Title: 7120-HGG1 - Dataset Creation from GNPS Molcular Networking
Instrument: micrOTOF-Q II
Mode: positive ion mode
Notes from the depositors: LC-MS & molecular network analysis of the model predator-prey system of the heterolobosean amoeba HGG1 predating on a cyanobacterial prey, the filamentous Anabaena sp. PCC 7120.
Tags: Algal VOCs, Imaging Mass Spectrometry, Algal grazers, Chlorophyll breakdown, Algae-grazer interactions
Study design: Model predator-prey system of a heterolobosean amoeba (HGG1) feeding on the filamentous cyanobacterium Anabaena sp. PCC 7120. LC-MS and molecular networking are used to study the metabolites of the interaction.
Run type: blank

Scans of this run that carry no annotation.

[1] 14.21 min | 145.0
peaks = [
    (95.0, 8),
    (99.5, 6),
    (107.0, 6),
    (108.5, 9),
    (114.5, 7),
    (115.0, 16),
    (115.5, 5),
    (116.0, 34),
    (116.5, 15),
    (116.9, 12),
    (117.5, 11),
    (122.0, 11),
    (123.0, 19),
    (124.0, 100),
    (124.5, 9),
    (125.0, 19),
    (125.5, 4),
    (126.5, 5),
    (127.5, 6),
    (133.0, 12),
    (134.0, 6),
    (134.9, 26),
    (135.5, 12),
    (136.9, 5)
]

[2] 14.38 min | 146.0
peaks = [
    (82.5, 4),
    (114.0, 5),
    (115.0, 7),
    (116.0, 9),
    (116.5, 19),
    (117.5, 12),
    (122.0, 8),
    (123.0, 10),
    (124.0, 100),
    (124.5, 6),
    (125.5, 13),
    (126.0, 9),
    (134.9, 21),
    (135.5, 16)
]

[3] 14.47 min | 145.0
peaks = [
    (90.9, 5),
    (99.5, 8),
    (104.0, 9),
    (104.5, 6),
    (105.9, 7),
    (108.5, 12),
    (115.0, 12),
    (116.0, 18),
    (116.5, 18),
    (116.9, 10),
    (117.0, 7),
    (117.5, 8),
    (118.0, 5),
    (122.0, 11),
    (123.0, 31),
    (124.0, 100),
    (125.0, 15),
    (125.5, 5),
    (126.0, 9),
    (126.5, 6),
    (127.0, 7),
    (127.5, 6),
    (128.5, 5),
    (133.0, 6),
    (134.9, 37),
    (135.5, 11),
    (137.5, 5),
    (145.0, 7)
]

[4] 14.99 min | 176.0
peaks = [
    (86.0, 10),
    (95.0, 11),
    (99.5, 7),
    (101.0, 13),
    (104.0, 6),
    (107.0, 9),
    (108.0, 7),
    (108.5, 32),
    (109.5, 4),
    (116.0, 42),
    (117.0, 5),
    (117.5, 100),
    (118.5, 10),
    (125.0, 73),
    (125.5, 6),
    (126.0, 12),
    (126.5, 29),
    (128.5, 5),
    (129.0, 7),
    (136.5, 4),
    (138.5, 8),
    (146.0, 27),
    (146.5, 5),
    (147.0, 5),
    (147.5, 9),
    (158.5, 5),
    (168.5, 5)
]

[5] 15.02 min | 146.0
peaks = [
    (95.0, 6),
    (99.5, 5),
    (107.5, 5),
    (108.5, 13),
    (114.5, 5),
    (115.0, 7),
    (115.5, 5),
    (116.0, 28),
    (116.5, 5),
    (116.9, 16),
    (117.5, 11),
    (119.9, 6),
    (122.0, 17),
    (123.0, 8),
    (124.0, 100),
    (125.0, 30),
    (125.5, 6),
    (126.0, 6),
    (127.0, 9),
    (134.9, 32),
    (135.5, 9),
    (136.5, 4),
    (139.5, 5),
    (140.0, 5),
    (146.0, 5)
]
